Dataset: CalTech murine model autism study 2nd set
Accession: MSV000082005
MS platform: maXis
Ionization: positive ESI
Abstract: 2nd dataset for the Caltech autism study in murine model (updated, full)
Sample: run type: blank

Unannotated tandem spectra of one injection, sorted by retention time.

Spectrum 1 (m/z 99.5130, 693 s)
mass:
88.5038,90.3834,97.0097,99.5140
int:
0.18,0.15,1.00,0.34

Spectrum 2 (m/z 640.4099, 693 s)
mass:
87.0454,153.0038,229.1475,241.1139,258.1590,341.1859,570.2030,574.7009,617.4015,637.2630,637.9260,638.4377,638.6351,640.4081
int:
0.08,0.02,0.04,0.02,0.02,0.02,0.02,0.02,0.04,0.02,0.18,0.22,0.02,1.00

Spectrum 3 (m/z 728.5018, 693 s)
mass:
117.0897,175.1334,184.0765,184.8832,234.1846,331.7429,398.2699,619.4019,622.4330,717.5087,717.5502,726.0281,726.5208,728.5014
int:
0.02,0.04,0.04,0.03,0.02,0.02,0.02,0.02,0.02,0.02,0.03,0.14,0.07,1.00

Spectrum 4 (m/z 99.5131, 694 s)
mass:
80.0084,88.0057,97.0098,98.0069
int:
0.18,0.15,1.00,0.15

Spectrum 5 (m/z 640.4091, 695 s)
mass:
87.0447,171.0132,177.1154,239.0051,374.2555,440.7433,588.3866,617.4047,631.0108,631.5948,632.4260,637.9354,638.4327,640.4108
int:
0.05,0.02,0.02,0.02,0.02,0.02,0.02,0.03,0.02,0.02,0.02,0.10,0.11,1.00

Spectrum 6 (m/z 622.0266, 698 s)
mass:
87.0442,118.9605,198.9812,232.1667,272.9337,289.9482,349.2681,352.9529,373.9622,393.9716,540.0145,573.3522,619.3636,622.0322
int:
0.07,0.04,0.04,0.04,0.04,0.06,0.04,0.05,0.04,0.14,0.05,0.04,0.15,1.00

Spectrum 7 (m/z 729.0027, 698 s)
mass:
101.0983,117.0921,184.0737,254.9460,284.8300,291.2061,384.7403,471.7044,642.6602,645.5920,726.0116,727.0325,727.4879,729.0000
int:
0.08,0.07,0.12,0.05,0.06,0.05,0.05,0.06,0.05,0.06,0.06,0.17,0.19,1.00

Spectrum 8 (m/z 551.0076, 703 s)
mass:
81.0305,190.9081,272.1869,470.8363,476.6512,527.9939,528.9872,536.9982,537.4884,538.0060,538.4923,539.5076,540.0050,548.4931
int:
0.14,0.13,0.12,0.12,0.12,0.18,0.37,1.00,0.18,0.11,0.14,0.20,0.16,0.16

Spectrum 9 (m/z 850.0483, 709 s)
mass:
175.9868,184.0708,204.0852,451.9722,543.9744,551.4957,655.9810,661.6140,675.9811,695.9849,808.0004,808.9343,809.0073,850.0434
int:
0.03,0.04,0.03,0.03,0.03,0.03,0.04,0.08,0.09,0.05,1.00,0.04,0.11,0.35

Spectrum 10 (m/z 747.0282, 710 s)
mass:
81.0318,117.0906,175.1319,215.1449,233.1772,244.1658,273.1572,273.1846,302.2125,309.2389,487.3211,505.8568,603.5347,605.5542
int:
0.27,0.97,1.00,0.46,0.50,0.35,0.29,0.35,0.60,0.23,0.25,0.22,0.42,0.43

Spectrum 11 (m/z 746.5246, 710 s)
mass:
101.0948,117.0916,157.1009,175.1324,215.1461,233.1755,244.1758,273.7069,291.2212,313.1961,407.2990,603.5224,677.4427,744.5617
int:
0.16,1.00,0.19,0.70,0.31,0.42,0.32,0.17,0.19,0.21,0.32,0.61,0.16,0.21

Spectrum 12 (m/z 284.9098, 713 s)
mass:
116.9716,220.8764,228.8998,230.8856,233.9016,235.9025,242.2795,243.8823,256.8924,261.8941,262.8920,279.9041,280.9100,283.2642
int:
0.18,0.14,0.16,0.16,0.32,0.25,0.20,0.26,0.15,1.00,0.20,0.71,0.15,0.15

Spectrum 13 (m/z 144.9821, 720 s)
mass:
74.9381,86.0962,115.9622,116.9652,117.9585,117.9753,118.9825,121.9666,131.9599,133.9544,135.9642,144.9803
int:
0.06,0.07,0.07,0.06,0.23,0.07,0.05,1.00,0.36,0.07,0.11,0.51

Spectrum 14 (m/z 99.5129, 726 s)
mass:
89.0046,92.9519,97.0101,98.0099
int:
0.09,0.06,1.00,0.19

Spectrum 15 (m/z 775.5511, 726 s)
mass:
117.0912,175.1350,184.0738,186.1225,204.0858,215.1465,233.1720,244.1675,264.2687,302.2069,366.1436,548.5307,693.9881,736.0285
int:
0.85,0.53,0.31,0.34,0.27,0.28,0.46,0.40,0.46,0.30,0.24,0.25,1.00,0.23

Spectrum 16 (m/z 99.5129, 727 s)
mass:
74.9389,87.0058,88.0038,88.0869,92.9431,97.0107,98.0108
int:
0.17,0.16,0.30,0.09,0.13,1.00,0.11

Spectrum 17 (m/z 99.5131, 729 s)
mass:
87.0050,88.0045,94.9423,97.0108,98.0046
int:
0.08,0.61,0.09,1.00,0.21

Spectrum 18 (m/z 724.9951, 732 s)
mass:
87.0439,157.1255,200.1239,258.1673,291.1698,374.1984,399.2325,666.7705,675.4472,704.4750,704.9807,722.5301,723.0317,724.9941
int:
0.25,0.08,0.06,0.07,0.05,0.05,0.05,0.06,0.07,0.10,0.05,0.10,0.10,1.00

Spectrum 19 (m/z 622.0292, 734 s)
mass:
157.1217,190.8986,233.1642,284.8068,331.9584,413.9692,445.3560,540.0128,558.0052,618.4172,619.3577,619.3802,620.3642,622.0283
int:
0.07,0.07,0.08,0.07,0.09,0.06,0.06,0.06,0.07,0.06,0.14,0.16,0.10,1.00

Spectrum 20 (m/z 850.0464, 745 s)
mass:
175.1324,248.9143,451.9496,543.9572,564.9541,583.9667,661.6170,675.9830,693.9892,808.0040,809.0019,846.6065,847.6141,850.0502
int:
0.03,0.02,0.05,0.03,0.03,0.03,0.04,0.11,0.03,1.00,0.22,0.04,0.03,0.55

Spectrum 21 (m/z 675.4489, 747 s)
mass:
87.0460,117.0908,131.0338,235.1665,247.2467,293.2014,371.2428,409.3024,451.2488,505.1993,652.4337,672.9730,673.4732,675.4465
int:
0.05,0.05,0.04,0.04,0.04,0.05,0.06,0.03,0.03,0.03,0.08,0.23,0.28,1.00

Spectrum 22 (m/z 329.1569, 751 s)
mass:
132.0016,159.1160,174.9886,189.1584,210.0860,228.8868,230.8742,245.0769,247.8738,262.8706,263.8870,264.8875,281.8977,329.1594
int:
0.10,0.09,0.12,0.09,0.10,0.12,0.12,0.10,0.10,0.10,0.38,0.21,0.17,1.00

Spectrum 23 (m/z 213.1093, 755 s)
mass:
130.0880,173.1131,195.1261,213.1111
int:
0.66,0.07,0.07,1.00

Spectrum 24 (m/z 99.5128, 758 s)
mass:
74.9391,88.0064,90.9422,97.0108,97.1226,98.0093
int:
0.04,0.16,0.07,1.00,0.06,0.13

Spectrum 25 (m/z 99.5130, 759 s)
mass:
74.9360,88.0046,92.9495,97.0100,97.0867,97.1146,98.0090
int:
0.04,0.19,0.10,1.00,0.11,0.07,0.19

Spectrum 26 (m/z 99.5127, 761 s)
mass:
88.0050,88.1141,97.0105,97.9786,98.0126
int:
0.25,0.05,1.00,0.03,0.11

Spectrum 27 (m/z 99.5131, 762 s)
mass:
78.9978,88.0048,89.0078,97.0104,98.0077
int:
0.05,0.25,0.07,1.00,0.24

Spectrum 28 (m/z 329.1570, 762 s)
mass:
162.9080,190.9084,214.1187,225.9086,235.8927,250.1377,263.8899,281.9063,283.1530,286.9016,290.8399,302.9149,327.1868,329.1573
int:
0.14,0.13,0.14,0.12,0.25,0.12,0.55,0.35,0.22,0.13,0.13,0.12,0.19,1.00

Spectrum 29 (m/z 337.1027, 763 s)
mass:
80.9508,111.1171,125.0984,143.1252,156.1251,180.1092,222.0411,223.1315,317.1385,317.2387,321.2394,327.6852,333.1732,335.2123
int:
0.75,1.00,0.49,0.39,0.43,0.41,0.46,0.56,0.49,0.43,0.43,0.54,0.61,0.54

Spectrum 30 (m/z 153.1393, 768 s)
mass:
111.0890,115.9620,121.0248,133.9198,133.9789,153.1408
int:
0.06,0.07,0.07,0.06,0.05,1.00

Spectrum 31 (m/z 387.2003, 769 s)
mass:
143.0228,216.9180,231.2150,238.8557,338.3207,341.1948,342.7634,348.9248,379.3297,380.9701,385.2185,385.2579,385.2942,387.1986
int:
0.12,0.07,0.12,0.05,0.06,0.08,0.06,0.06,0.06,0.06,0.15,0.17,0.23,1.00

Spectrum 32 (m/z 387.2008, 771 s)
mass:
80.9489,134.0187,161.9720,163.0880,195.2115,219.1082,220.8657,314.6795,340.3390,367.8907,370.8757,385.2498,385.2937,387.2007
int:
0.08,0.08,0.10,0.09,0.09,0.08,0.07,0.07,0.08,0.08,0.08,0.37,0.38,1.00

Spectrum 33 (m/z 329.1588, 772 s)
mass:
80.9481,95.0870,162.9070,180.9209,212.8819,232.8778,245.8753,253.9034,263.8881,279.9130,281.9024,286.8990,327.2566,329.1574
int:
0.16,0.10,0.28,0.13,0.15,0.09,0.17,0.10,0.49,0.10,0.17,0.12,0.11,1.00

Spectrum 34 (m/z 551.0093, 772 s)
mass:
175.9811,184.8911,184.9623,250.2751,258.1617,433.9566,527.9898,528.4977,529.0015,537.0045,537.9945,538.9889,540.0028,545.9734
int:
0.42,0.42,0.42,0.51,0.38,0.44,1.00,0.57,0.39,0.97,0.51,0.44,0.71,0.45

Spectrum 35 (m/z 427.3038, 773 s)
mass:
107.0727,121.1183,158.9852,254.9888,288.7964,295.8000,333.2193,361.8148,385.2321,399.7578,424.4465,425.3249,425.4582,427.3025
int:
0.06,0.07,0.07,0.07,0.08,0.08,0.07,0.09,0.10,0.10,0.10,0.07,0.08,1.00

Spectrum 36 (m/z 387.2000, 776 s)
mass:
80.9474,164.9241,236.8547,284.8234,339.3370,340.0533,341.2033,342.7656,344.2737,370.1076,379.8323,385.2538,385.2905,387.2023
int:
0.10,0.12,0.11,0.15,0.10,0.10,0.13,0.10,0.10,0.12,0.15,0.62,0.32,1.00

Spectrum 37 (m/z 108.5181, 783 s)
mass:
98.9541,99.0886,99.9583,100.0084,101.0113,106.0073
int:
0.71,0.54,0.39,1.00,0.64,0.89

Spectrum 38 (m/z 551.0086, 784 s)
mass:
87.0460,134.0695,184.8913,238.9993,245.9387,384.7357,494.3453,526.4182,527.9848,528.9880,536.9999,538.5109,539.5085,548.2784
int:
0.45,0.25,0.39,0.32,0.49,0.33,0.25,0.29,0.30,0.33,1.00,0.29,0.58,0.26

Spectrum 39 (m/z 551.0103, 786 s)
mass:
81.0697,90.9779,115.9661,117.9597,179.0089,184.8902,282.2873,297.8208,411.9411,504.6762,527.9868,528.9814,537.0100,537.9949
int:
0.43,0.48,1.00,0.79,0.44,0.64,0.52,0.52,0.52,0.43,0.85,0.55,0.80,0.57

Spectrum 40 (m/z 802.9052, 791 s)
mass:
144.0659,168.0637,186.0756,204.0885,264.2690,280.9965,297.0120,366.1374,381.0307,422.0578,548.5505,656.3621,657.3499,802.9161
int:
0.25,0.22,0.58,0.32,1.00,0.27,0.23,0.85,0.28,0.22,0.40,0.34,0.22,0.48

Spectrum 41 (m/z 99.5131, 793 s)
mass:
74.9390,88.0055,89.0020,92.9489,96.9032,96.9802,97.0102,98.0079
int:
0.04,0.21,0.04,0.03,0.02,0.03,1.00,0.09

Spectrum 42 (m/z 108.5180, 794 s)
mass:
87.0014,88.0063,94.9531,96.0131,97.0089,98.0132,100.0100,106.0108
int:
0.04,0.06,0.05,0.04,0.12,1.00,0.07,0.07

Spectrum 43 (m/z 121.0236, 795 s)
mass:
78.9193,88.0055,89.0026,92.9032,97.0090,106.0147,109.0178,111.0236,112.9706,113.0729,114.9531,115.9608,118.9717
int:
0.17,0.22,0.54,0.45,0.36,0.20,0.89,1.00,0.17,0.25,0.13,0.15,0.16

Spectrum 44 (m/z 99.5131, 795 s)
mass:
74.9387,88.0050,89.0024,97.0104,98.0081
int:
0.05,0.30,0.06,1.00,0.28

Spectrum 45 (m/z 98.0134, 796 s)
mass:
78.9993,86.9930,87.0057,88.0058,88.0344,96.0097,98.0145
int:
0.08,0.10,0.09,0.47,0.05,0.14,1.00

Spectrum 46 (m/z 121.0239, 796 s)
mass:
89.0004,96.9415,97.0082,97.0240,98.0168,106.0152,107.0066,109.0209,112.0173,113.0168,114.9823,118.0223,118.9672,119.0197
int:
0.32,0.59,0.35,0.32,0.42,1.00,0.31,0.32,0.65,0.30,0.44,0.37,0.33,0.44

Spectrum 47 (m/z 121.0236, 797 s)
mass:
78.9307,88.9994,92.8963,96.9429,97.0114,97.0299,106.0175,108.9503,109.0142,111.0390,112.9614,116.9793,118.0210,118.9682
int:
0.77,1.00,0.43,0.42,0.55,0.32,0.63,0.38,0.31,0.45,0.52,0.63,0.51,0.35

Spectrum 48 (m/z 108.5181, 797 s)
mass:
87.0039,88.0022,89.0117,89.9107,89.9505,89.9641,91.0079,96.0084,96.0533,97.0101,98.0139,105.0141,106.0156
int:
0.12,0.07,0.03,0.03,0.04,0.03,0.03,0.12,0.02,0.17,1.00,0.06,0.14

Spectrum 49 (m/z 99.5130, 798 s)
mass:
79.0015,87.0042,88.0045,88.0236,89.0028,96.0097,97.0104,98.0084
int:
0.04,0.20,0.29,0.06,0.09,0.18,1.00,0.25

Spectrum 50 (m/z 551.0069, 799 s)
mass:
115.9654,135.9682,385.4582,526.9963,527.4991,527.9219,527.9943,528.4891,528.9906,536.9946,537.9941,538.5049,539.0048,539.4922
int:
0.37,0.18,0.15,0.47,0.29,0.15,0.51,0.28,0.29,1.00,0.36,0.21,0.19,0.50

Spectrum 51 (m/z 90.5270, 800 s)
mass:
77.9993,79.0199,87.0051,88.0064,88.0244,89.0073,89.0227
int:
0.05,0.07,0.91,0.22,1.00,0.05,0.03

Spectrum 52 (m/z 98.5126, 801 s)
mass:
79.0208,86.9705,87.0052,88.0037,88.0236,95.0118,96.0097,97.0105
int:
0.03,0.05,0.51,0.19,0.13,0.03,1.00,0.82

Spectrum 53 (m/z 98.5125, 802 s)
mass:
77.9975,79.0219,86.0078,87.0049,88.0043,88.0240,89.0037,90.9461,95.0125,95.0309,95.9867,96.0099,96.9684,97.0105
int:
0.04,0.03,0.05,0.76,0.16,0.10,0.02,0.07,0.07,0.03,0.04,1.00,0.03,0.38

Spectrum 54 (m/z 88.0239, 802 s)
mass:
74.9398,86.0079
int:
0.59,1.00

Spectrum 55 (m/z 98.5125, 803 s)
mass:
87.0043,88.0225,88.9539,90.9474,95.0112,95.9787,96.0099,97.0096
int:
0.81,0.04,0.03,0.06,0.09,0.04,1.00,0.20

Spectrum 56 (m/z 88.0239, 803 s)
mass:
77.0055,77.9987,86.0058,86.0689
int:
0.22,0.26,1.00,0.13

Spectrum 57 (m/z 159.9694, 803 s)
mass:
80.0614,97.9696,98.9745,107.9486,113.9657,115.9787,117.9180,133.9773,133.9922,135.9638,141.9601,146.9559,158.1575,159.9677
int:
0.08,0.26,0.11,0.09,0.42,0.17,0.10,0.16,0.15,0.10,0.44,0.15,0.08,1.00

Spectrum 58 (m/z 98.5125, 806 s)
mass:
77.9982,86.0064,87.0048,88.0056,88.0261,90.9485,95.0116,96.0099,97.0087
int:
0.06,0.05,0.97,0.02,0.02,0.07,0.05,1.00,0.06

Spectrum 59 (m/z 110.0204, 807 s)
mass:
77.9998,86.0064,87.0047,90.9473,95.0127,96.0097,97.0105,98.0141,99.0141,99.9475,105.0150,106.0159,108.0176,110.0205
int:
0.04,0.05,1.00,0.04,0.06,0.90,0.06,0.09,0.37,0.04,0.14,0.03,0.05,0.04

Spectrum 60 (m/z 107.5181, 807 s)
mass:
77.9985,86.0069,87.0050,88.9506,95.0097,95.0749,96.0075,96.0368,99.0137
int:
0.12,1.00,0.17,0.10,0.39,0.22,0.23,0.15,0.14

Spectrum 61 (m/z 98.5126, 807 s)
mass:
77.9979,86.0078,87.0049,90.9482,95.0134,96.0098,97.0099
int:
0.03,0.06,0.84,0.04,0.04,1.00,0.06

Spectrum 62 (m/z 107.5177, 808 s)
mass:
77.0017,77.9989,85.9949,86.0067,87.0050,88.9532,90.9031,90.9516,93.0235,95.0128,96.0101,97.0304,97.9523,104.0208
int:
0.27,0.29,0.34,1.00,0.28,0.38,0.19,0.23,0.46,0.92,0.22,0.32,0.21,0.35

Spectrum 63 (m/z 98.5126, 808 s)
mass:
86.0079,87.0048,90.9480,95.0124,96.0099,97.0095
int:
0.05,0.94,0.07,0.05,1.00,0.04

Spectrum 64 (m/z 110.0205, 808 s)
mass:
77.9998,86.0072,87.0049,90.9484,95.0110,96.0100,97.0101,98.0146,99.0141,99.9484,105.0150,106.0164,108.0183,110.0223
int:
0.05,0.04,1.00,0.02,0.05,0.82,0.04,0.10,0.40,0.04,0.11,0.04,0.03,0.04

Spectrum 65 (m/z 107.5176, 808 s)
mass:
82.0144,85.9466,86.0074,88.9545,89.9108,90.9043,95.0118,97.0256,97.9523,101.0314,104.0195
int:
0.12,0.09,0.88,0.11,0.11,0.25,1.00,0.16,0.20,0.15,0.14

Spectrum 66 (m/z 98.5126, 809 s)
mass:
77.9997,86.0059,87.0049,90.9480,95.0123,96.0100,97.0093
int:
0.03,0.05,0.79,0.03,0.06,1.00,0.05

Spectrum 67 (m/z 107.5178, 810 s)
mass:
86.0074,87.0002,88.9510,95.0124,96.0005,97.0127,98.0106,99.0100,104.0177
int:
1.00,0.28,0.12,0.89,0.14,0.17,0.15,0.11,0.14

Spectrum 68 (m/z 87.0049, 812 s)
mass:
77.0029,77.9982,85.0016,87.0043
int:
0.19,0.17,0.22,1.00

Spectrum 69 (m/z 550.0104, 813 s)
mass:
113.9635,115.9596,133.9693,151.9837,247.9286,319.9387,525.9916,526.4987,526.9939,527.4966,527.9882,536.9944,538.5035,539.5015
int:
0.06,0.14,0.13,0.06,0.03,0.03,0.05,0.09,1.00,0.20,0.10,0.09,0.10,0.03

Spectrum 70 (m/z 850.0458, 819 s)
mass:
319.9346,435.2450,451.9511,543.9689,563.9629,583.9776,655.9763,675.9752,695.9858,801.6357,808.0010,808.9981,809.9940,850.0472
int:
0.03,0.03,0.04,0.07,0.03,0.05,0.04,0.09,0.04,0.03,1.00,0.23,0.03,0.30

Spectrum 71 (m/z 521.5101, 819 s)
mass:
257.8453,261.9492,427.7424,427.8913,446.1744,451.4869,458.8072,471.8235,488.2636,498.4915,498.9925,507.5015,508.0032,510.0114
int:
0.09,0.09,0.09,0.09,0.12,0.15,0.10,0.10,0.11,0.65,0.22,1.00,0.18,0.10

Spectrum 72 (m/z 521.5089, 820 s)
mass:
369.7462,414.8948,446.7534,449.8017,467.4924,468.4821,488.0934,498.4967,498.6978,498.9849,507.4979,507.9984,509.9839,516.5071
int:
0.10,0.11,0.10,0.10,0.10,0.09,0.10,0.85,0.10,0.15,1.00,0.20,0.10,0.21

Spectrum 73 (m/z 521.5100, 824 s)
mass:
210.8529,228.9090,246.9225,395.4802,395.9848,438.8415,451.4808,474.3036,481.3589,488.3658,498.5003,499.0062,507.5002,508.0013
int:
0.13,0.10,0.10,0.14,0.15,0.09,0.08,0.08,0.11,0.08,0.48,0.10,1.00,0.23

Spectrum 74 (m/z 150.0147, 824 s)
mass:
99.0050,104.0104,105.0389,110.0111,110.0750,126.0238,127.9790,130.9695,131.9138,132.0045,138.0514,139.9879,146.9632,150.0148
int:
0.09,0.13,0.12,0.22,0.10,0.20,0.13,0.20,0.10,0.18,0.18,0.09,0.10,1.00

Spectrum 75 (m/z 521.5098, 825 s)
mass:
186.9887,333.8409,360.3699,370.3664,391.3607,416.4232,442.0923,454.9371,473.2973,498.4953,499.0029,499.7395,507.4937,510.0097
int:
0.09,0.09,0.10,0.09,0.09,0.10,0.11,0.09,0.10,0.62,0.10,0.11,1.00,0.13

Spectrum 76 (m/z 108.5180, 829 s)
mass:
77.0020,77.9946,86.0072,87.0044,87.0504,88.9493,95.0117,96.0103,96.0939,97.0146,98.0154,99.9589,104.0211,105.0164
int:
0.10,0.10,0.33,1.00,0.09,0.07,0.12,0.72,0.07,0.06,0.24,0.06,0.06,0.25

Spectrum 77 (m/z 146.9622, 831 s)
mass:
114.9742,119.0904,120.9757,121.9784,122.9744,123.9585,124.0168,124.9767,127.0362,128.9501,130.0841,135.9458,142.0237,146.9646
int:
0.21,0.15,0.15,0.20,0.14,0.16,1.00,0.16,0.13,0.15,0.56,0.27,0.14,0.21

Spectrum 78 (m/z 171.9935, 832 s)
mass:
88.9084,102.9720,112.9553,122.0212,125.9615,130.9646,132.0030,147.9910,148.0193,148.9767,149.9412,149.9820,150.0148,167.9406
int:
0.09,0.14,0.12,0.12,0.11,0.32,0.11,0.10,0.34,0.97,0.43,0.08,1.00,0.10

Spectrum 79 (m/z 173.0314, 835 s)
mass:
122.0220,130.9656,132.0036,135.8949,148.9784,149.9414,149.9809,150.0154,150.9550,150.9748,151.0181,153.0048,156.9709,167.9490
int:
0.11,0.22,0.24,0.12,0.85,0.82,0.18,1.00,0.09,0.18,0.11,0.11,0.09,0.14

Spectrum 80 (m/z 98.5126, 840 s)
mass:
77.9992,82.9964,86.0061,87.0050,88.0042,88.9934,90.9474,95.0127,96.0100,97.0104
int:
0.07,0.02,0.02,1.00,0.03,0.02,0.09,0.06,0.92,0.04

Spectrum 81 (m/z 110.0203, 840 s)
mass:
78.0004,86.0079,87.0048,88.0236,90.9471,95.0121,96.0104,97.0128,98.0138,99.0136,105.0142,110.0184
int:
0.03,0.07,1.00,0.03,0.04,0.08,0.91,0.03,0.04,0.31,0.10,0.04

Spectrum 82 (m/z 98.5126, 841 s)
mass:
77.9995,86.0077,86.8881,86.9253,87.0041,87.0449,88.0234,90.9486,95.0104,96.0096
int:
0.05,0.04,0.02,0.02,0.71,0.02,0.02,0.04,0.05,1.00

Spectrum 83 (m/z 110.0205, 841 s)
mass:
78.0003,86.0079,87.0042,88.0045,95.0121,96.0094,97.0111,99.0131,99.9468,105.0000,105.0165,108.0178,110.0173
int:
0.07,0.05,1.00,0.03,0.06,0.84,0.03,0.34,0.03,0.02,0.13,0.06,0.05

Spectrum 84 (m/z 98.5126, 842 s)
mass:
78.0004,86.0075,87.0047,88.0252,90.9481,95.0118,95.9699,96.0092
int:
0.03,0.07,1.00,0.03,0.08,0.10,0.04,0.98

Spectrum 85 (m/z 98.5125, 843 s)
mass:
78.0004,86.0057,87.0048,88.9147,90.9488,95.0120,96.0102,97.0122
int:
0.04,0.15,0.58,0.05,0.05,0.08,1.00,0.07

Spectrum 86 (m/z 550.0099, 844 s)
mass:
115.9601,133.9706,525.9933,526.5074,526.9236,526.9932,527.4959,528.0024,528.4969,537.5062,537.9583,537.9953,538.4980,538.9977
int:
0.02,0.11,0.02,0.08,0.03,1.00,0.15,0.03,0.04,0.02,0.03,0.02,0.11,0.04

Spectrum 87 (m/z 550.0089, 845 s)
mass:
115.9608,133.9697,151.9816,394.4664,515.0974,519.5056,526.0096,526.5018,526.9925,527.4960,528.0077,528.9897,538.4999,539.5130
int:
0.10,0.08,0.06,0.03,0.03,0.03,0.08,0.04,1.00,0.24,0.06,0.03,0.15,0.04

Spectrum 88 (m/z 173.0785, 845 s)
mass:
90.9066,100.0764,102.9694,122.0196,130.9639,132.0042,148.9589,148.9791,149.9395,149.9675,150.0143,150.9710,152.9705,173.0804
int:
0.07,0.06,0.07,0.08,0.11,0.21,0.06,0.29,0.27,0.06,1.00,0.10,0.08,0.63

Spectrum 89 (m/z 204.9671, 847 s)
mass:
119.9484,125.1278,132.9810,135.9418,158.9690,162.9911,175.9791,179.0015,181.9497,181.9883,186.9641,195.0149,195.9574,204.9685
int:
0.11,0.24,0.12,0.21,0.14,0.11,0.16,0.16,0.25,0.15,0.27,0.12,0.13,1.00

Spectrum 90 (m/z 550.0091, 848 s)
mass:
115.9605,133.9732,151.9836,321.9336,384.4538,470.9868,519.5145,526.0015,526.5027,526.9911,527.4937,527.9979,538.4997,538.9992
int:
0.09,0.13,0.05,0.05,0.04,0.06,0.04,0.09,0.07,1.00,0.27,0.14,0.14,0.07

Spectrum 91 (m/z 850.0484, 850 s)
mass:
245.9396,256.9693,289.9433,359.9460,431.9491,490.8590,543.9643,655.9773,675.9807,693.9944,808.0021,809.0024,810.0189,850.0526
int:
0.02,0.03,0.03,0.02,0.02,0.03,0.03,0.02,0.11,0.03,1.00,0.18,0.05,0.35
